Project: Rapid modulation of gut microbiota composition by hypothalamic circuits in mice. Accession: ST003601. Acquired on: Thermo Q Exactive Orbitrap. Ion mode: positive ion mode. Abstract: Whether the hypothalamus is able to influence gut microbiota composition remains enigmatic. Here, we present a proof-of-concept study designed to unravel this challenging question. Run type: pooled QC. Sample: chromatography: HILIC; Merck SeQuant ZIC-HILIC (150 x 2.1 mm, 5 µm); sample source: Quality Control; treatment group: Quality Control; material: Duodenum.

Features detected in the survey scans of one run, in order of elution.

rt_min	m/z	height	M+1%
6.84	414.321	6.4e4	-
6.89	772.583	3.9e5	39
6.89	852.558	1.3e5	50
6.89	533.651	7.5e4	-
6.94	462.266	8.2e5	27
6.94	536.325	6.3e5	23
6.94	133.330	2.2e5	-
6.94	392.254	1.9e5	-
6.94	532.995	8.9e4	-
6.94	593.333	8.0e4	-
6.94	226.658	6.7e4	-
6.94	133.580	6.6e4	-
6.94	576.330	5.5e4	-
6.94	61.041	3.2e4	-
6.94	256.263	3.0e4	-
7.00	84.057	1.4e6	6
7.00	279.170	1.0e6	16
7.00	531.310	8.2e5	27
7.00	550.351	1.7e5	-
7.00	514.282	9.7e4	-
7.00	83.084	3.3e4	-
7.05	160.133	1.3e6	6
7.05	174.124	7.4e5	-
7.05	455.322	7.1e5	19
7.05	358.222	5.8e5	-
7.05	74.060	4.3e5	-
7.05	443.323	4.1e5	21
7.05	99.080	3.8e5	-
7.05	547.304	3.6e5	-
7.05	86.096	1.2e5	-
7.05	244.154	8.7e4	-
7.05	381.311	7.3e4	-
7.05	400.269	7.0e4	-
7.05	216.159	6.2e4	-
7.05	158.117	4.5e4	-
7.11	60.045	1.2e6	3
7.11	332.243	9.7e5	16
7.11	144.102	7.6e5	-
7.11	824.579	4.2e5	-
7.11	402.284	4.1e5	-
7.11	67.042	3.9e5	-
7.11	233.152	3.7e5	-
7.11	100.112	3.3e5	-
7.11	206.084	1.8e5	-
7.11	61.029	1.6e5	-
7.11	880.590	1.6e5	36
7.11	76.039	1.6e5	-
7.11	489.306	1.3e5	-
7.11	83.076	7.7e4	-
7.11	83.045	4.9e4	-
7.11	238.107	4.5e4	-
7.16	376.225	1.1e6	18
7.16	83.058	1.0e6	-
7.16	549.320	7.8e5	27
7.16	70.065	7.4e5	-
7.16	210.149	7.1e5	-
7.16	202.144	6.7e5	10
7.16	170.081	5.9e5	-
7.16	356.206	3.4e5	-
7.16	186.149	2.6e5	-
7.16	302.196	2.6e5	-
7.16	165.102	2.1e5	-
7.16	428.250	1.7e5	-
7.16	796.548	1.7e5	-
7.16	168.138	1.4e5	-
7.16	174.112	1.3e5	-
7.16	499.250	1.2e5	-
7.16	132.138	1.1e5	-
7.16	102.128	1.1e5	-
7.16	142.086	1.1e5	-
7.16	388.253	8.6e4	-
7.16	159.124	8.1e4	-
7.16	386.203	7.3e4	-
7.16	112.112	6.2e4	-
7.16	124.100	5.5e4	-
7.16	81.064	5.0e4	-
7.16	117.074	4.9e4	-
7.16	127.050	4.8e4	-
7.16	153.102	3.6e4	-
7.16	108.081	3.6e4	-
7.16	167.056	3.6e4	-
7.16	428.277	2.8e4	-
7.22	441.307	1.4e6	23
7.22	110.020	7.5e5	-
7.22	230.138	5.6e5	-
7.22	429.307	5.0e5	21
7.22	800.579	4.9e5	51
7.22	192.159	3.1e5	-
7.22	156.138	2.8e5	-
7.22	288.191	2.6e5	-
7.22	798.562	1.8e5	-
7.22	330.227	1.4e5	-
7.22	229.154	1.4e5	-
7.22	120.081	1.4e5	-
7.22	173.092	1.0e5	-
7.22	84.044	1.0e5	-
7.22	111.020	9.8e4	-
7.22	199.180	7.4e4	-
7.22	97.076	5.8e4	-
7.22	294.227	5.6e4	-
7.22	202.090	5.2e4	-
7.22	408.310	4.5e4	-
7.22	95.056	4.0e4	-
7.27	514.160	7.9e5	24
7.27	350.101	7.9e5	-
7.27	836.543	7.1e5	45
7.27	247.165	6.5e5	-
7.27	158.096	5.8e5	-
7.27	79.029	5.3e5	-
7.27	264.126	4.1e5	-
7.27	170.096	3.9e5	-
7.27	772.547	2.7e5	-
7.27	86.060	2.7e5	-
7.27	120.056	2.7e5	-
7.27	515.283	1.5e5	-
7.27	473.279	1.4e5	-
7.27	174.127	1.3e5	-
7.27	346.233	9.6e4	-
7.27	414.234	7.4e4	-
7.27	206.048	6.4e4	-
7.27	167.090	4.4e4	-
7.33	118.123	9.0e5	6
7.33	812.543	7.0e5	53
7.33	220.108	6.2e5	-
7.33	475.291	4.5e5	-
7.33	174.149	2.9e5	-
7.33	131.533	1.2e5	-
7.33	400.219	8.6e4	-
7.33	129.066	8.3e4	-
7.33	428.214	8.2e4	-
7.33	182.154	8.0e4	-
7.33	369.351	7.8e4	-
7.33	372.310	4.4e4	-
7.33	132.065	4.2e4	-
7.38	138.043	1.1e6	-
7.38	378.238	8.5e5	20
7.38	270.085	7.2e5	-
7.38	102.066	6.2e5	-
7.38	113.034	7.8e4	-
7.38	135.092	6.1e4	-
7.38	107.060	5.4e4	-
7.38	153.066	3.8e4	-
7.44	112.050	5.7e5	-
7.44	235.111	5.4e5	-
7.44	346.331	4.3e5	-
7.44	505.193	3.4e5	-
7.44	210.112	2.1e5	-
7.44	410.209	1.9e5	-
7.44	99.092	1.7e5	-
7.44	461.278	1.2e5	-
7.44	540.375	1.0e5	-
7.44	760.511	1.0e5	-
7.44	96.081	8.8e4	-
7.44	89.507	7.6e4	-
7.44	155.081	6.2e4	-
7.44	122.060	5.0e4	-
7.49	222.097	1.0e6	-
7.49	60.045	9.5e5	-
7.49	204.087	7.8e5	-
7.49	316.284	6.7e5	-
7.49	108.064	6.6e5	-
7.49	302.196	5.2e5	-
7.49	122.096	4.4e5	-
7.49	152.070	4.3e5	-
7.49	218.130	3.7e5	-
7.49	218.149	2.8e5	-
7.49	70.065	2.4e5	-
7.49	528.375	1.5e5	-
7.49	144.065	1.1e5	-
7.49	218.053	9.0e4	-
7.49	180.102	8.3e4	-
7.49	147.984	7.1e4	-
7.49	95.063	6.3e4	-
7.49	76.076	3.8e4	-
7.49	143.118	3.6e4	-
7.54	90.091	1.0e6	-
7.54	279.079	4.9e5	-
7.54	416.300	4.5e5	-
7.54	514.302	2.9e5	-
7.54	387.260	2.3e5	-
7.54	152.107	1.9e5	-
7.54	215.139	1.9e5	-
7.54	219.136	1.7e5	-
7.54	586.359	1.6e5	32
7.54	159.065	1.4e5	-
7.54	85.028	1.4e5	-
7.54	126.055	1.3e5	-
7.54	123.085	7.4e4	-
7.54	168.077	6.7e4	-
7.54	136.112	5.3e4	-
7.54	115.063	4.1e4	-
7.54	181.072	3.9e4	-
7.60	362.209	9.7e5	15
7.60	221.095	7.7e5	-
7.60	374.253	5.7e5	-
7.60	494.360	5.7e5	-
7.60	73.076	5.2e5	-
7.60	439.290	2.2e5	-
7.60	532.293	2.1e5	-
7.60	124.076	1.9e5	-
